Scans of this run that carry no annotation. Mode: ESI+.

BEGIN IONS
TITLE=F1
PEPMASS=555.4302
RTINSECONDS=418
255.232 100
256.235 17
537.400 15
538.403 5
555.430 7
END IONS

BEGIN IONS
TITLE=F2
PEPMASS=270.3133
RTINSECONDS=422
85.102 10
181.189 5
195.036 3
233.232 4
237.216 5
270.314 100
END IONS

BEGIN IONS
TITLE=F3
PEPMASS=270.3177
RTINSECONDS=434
85.100 7
86.102 2
155.144 4
191.171 2
199.213 5
203.040 3
206.153 4
228.230 10
270.316 100
END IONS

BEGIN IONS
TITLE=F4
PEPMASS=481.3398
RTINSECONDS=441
89.060 15
95.087 5
133.086 14
155.100 8
177.111 16
221.138 5
283.264 100
284.266 20
479.334 14
481.336 5
END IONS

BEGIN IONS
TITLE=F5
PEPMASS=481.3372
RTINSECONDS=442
89.059 12
133.085 24
177.112 9
199.125 4
283.263 100
284.269 16
479.337 4
END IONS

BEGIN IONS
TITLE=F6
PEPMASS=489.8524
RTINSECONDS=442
89.059 10
109.101 3
133.085 14
171.137 7
177.113 15
239.240 4
283.264 100
284.267 23
487.324 6
488.342 4
END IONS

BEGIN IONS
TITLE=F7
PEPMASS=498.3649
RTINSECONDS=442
85.100 3
89.059 8
133.085 8
177.110 6
239.240 5
261.261 3
283.262 100
284.269 23
492.333 4
495.325 4
END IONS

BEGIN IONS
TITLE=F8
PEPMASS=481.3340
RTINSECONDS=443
87.043 3
89.059 17
131.070 4
133.085 13
177.112 15
221.137 4
239.239 3
283.263 100
284.268 16
END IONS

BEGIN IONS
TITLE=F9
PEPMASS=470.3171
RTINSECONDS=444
81.069 4
85.101 4
89.058 10
117.091 4
123.117 4
133.088 6
155.102 4
166.091 4
283.264 100
284.266 27
END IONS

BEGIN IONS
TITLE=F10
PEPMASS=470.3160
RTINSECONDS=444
83.083 5
89.059 9
133.087 10
177.112 5
188.070 14
205.099 10
239.245 6
283.263 100
284.266 23
322.317 5
END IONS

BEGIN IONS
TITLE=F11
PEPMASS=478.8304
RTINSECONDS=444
89.058 11
133.087 12
166.089 6
177.115 5
210.120 5
254.141 4
283.263 100
284.267 24
285.269 5
470.321 4
END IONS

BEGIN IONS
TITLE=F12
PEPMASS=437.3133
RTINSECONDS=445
89.060 18
98.984 5
102.065 4
133.085 16
134.090 4
177.111 13
239.236 5
283.263 100
284.267 11
285.258 4
END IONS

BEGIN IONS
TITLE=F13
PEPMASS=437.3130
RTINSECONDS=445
89.059 21
98.983 13
123.045 7
133.085 18
177.109 4
239.232 5
283.263 100
284.269 26
417.339 5
435.313 4
END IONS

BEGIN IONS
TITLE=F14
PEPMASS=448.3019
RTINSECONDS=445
89.059 21
95.084 11
98.983 28
133.088 12
166.091 10
183.177 21
239.235 15
267.162 10
283.262 100
284.267 13
END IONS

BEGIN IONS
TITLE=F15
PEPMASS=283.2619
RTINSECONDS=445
86.100 7
88.085 7
109.102 10
112.115 6
117.146 7
151.113 10
184.145 11
245.230 11
263.241 9
283.260 100
END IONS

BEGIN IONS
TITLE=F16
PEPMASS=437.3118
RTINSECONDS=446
89.058 19
98.985 4
111.116 4
133.085 18
155.094 6
177.114 9
283.263 100
284.268 14
377.259 4
435.268 5
END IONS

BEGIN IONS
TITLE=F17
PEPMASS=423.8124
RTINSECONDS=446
89.062 16
133.084 14
146.094 14
165.093 10
177.109 10
221.134 9
227.203 13
239.237 18
256.242 10
283.262 100
END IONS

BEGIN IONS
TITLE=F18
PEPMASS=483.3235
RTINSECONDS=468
177.113 4
481.351 100
483.328 34
END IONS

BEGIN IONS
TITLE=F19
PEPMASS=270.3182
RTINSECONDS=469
85.099 3
97.100 5
100.119 3
109.101 3
135.114 4
218.877 5
270.316 100
END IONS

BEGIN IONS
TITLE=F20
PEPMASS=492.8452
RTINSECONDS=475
89.058 30
131.067 5
133.087 16
177.111 12
221.137 8
297.282 4
311.294 100
312.298 23
313.298 4
484.332 5
END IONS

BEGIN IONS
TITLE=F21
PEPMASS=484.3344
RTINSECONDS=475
85.100 8
117.096 5
133.088 13
172.143 6
184.220 6
210.119 6
239.147 6
267.261 6
311.295 100
312.300 10
END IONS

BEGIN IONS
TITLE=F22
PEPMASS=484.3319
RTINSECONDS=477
85.100 4
89.059 9
109.102 5
133.085 9
177.110 11
267.271 8
311.294 100
312.299 21
464.403 6
481.352 8
END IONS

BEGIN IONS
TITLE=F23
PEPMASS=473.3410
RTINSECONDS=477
87.045 4
89.059 29
131.069 4
133.087 13
171.138 7
177.113 10
267.266 5
311.294 100
312.297 19
471.329 5
END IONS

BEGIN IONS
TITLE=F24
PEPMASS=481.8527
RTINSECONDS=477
89.059 10
177.113 17
239.148 6
267.272 13
311.295 100
312.296 16
313.307 9
351.198 8
463.400 39
464.402 10
END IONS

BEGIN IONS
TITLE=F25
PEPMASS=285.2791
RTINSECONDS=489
81.069 10
86.107 14
93.066 9
103.072 9
117.085 9
133.048 9
163.147 12
202.138 11
265.250 13
285.282 100
END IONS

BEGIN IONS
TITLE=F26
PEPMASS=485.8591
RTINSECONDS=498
89.058 13
111.115 5
133.085 6
177.110 10
199.119 4
313.266 4
368.212 4
476.717 4
481.260 5
483.365 100
END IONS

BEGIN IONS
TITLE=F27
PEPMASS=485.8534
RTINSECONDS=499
83.086 12
133.083 11
144.078 10
146.093 9
177.121 6
188.105 9
297.309 8
299.703 7
477.844 8
483.365 100
END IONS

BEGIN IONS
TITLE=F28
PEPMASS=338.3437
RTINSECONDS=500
121.095 9
184.122 9
188.017 9
226.215 9
254.246 13
282.276 8
303.310 20
319.232 9
321.313 16
338.345 100
END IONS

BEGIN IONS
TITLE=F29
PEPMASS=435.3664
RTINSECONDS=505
80.974 6
98.984 100
119.075 6
194.999 8
197.011 11
213.001 12
228.995 12
230.964 9
267.170 14
433.290 8
END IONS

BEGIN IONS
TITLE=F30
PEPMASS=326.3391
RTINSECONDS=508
111.114 4
159.114 5
284.249 4
284.294 100
284.352 4
285.302 24
286.305 7
309.211 3
326.342 12
END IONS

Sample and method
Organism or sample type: Homo sapiens
Instrument: maXis
Preparation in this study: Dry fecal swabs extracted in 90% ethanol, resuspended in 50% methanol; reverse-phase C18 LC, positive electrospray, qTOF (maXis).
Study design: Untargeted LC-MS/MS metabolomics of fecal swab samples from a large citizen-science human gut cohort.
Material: feces
Extract: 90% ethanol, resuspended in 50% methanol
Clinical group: unhealthy (not otherwise specified)
Project: AmericanGut3K dataset
Keywords: Fecal
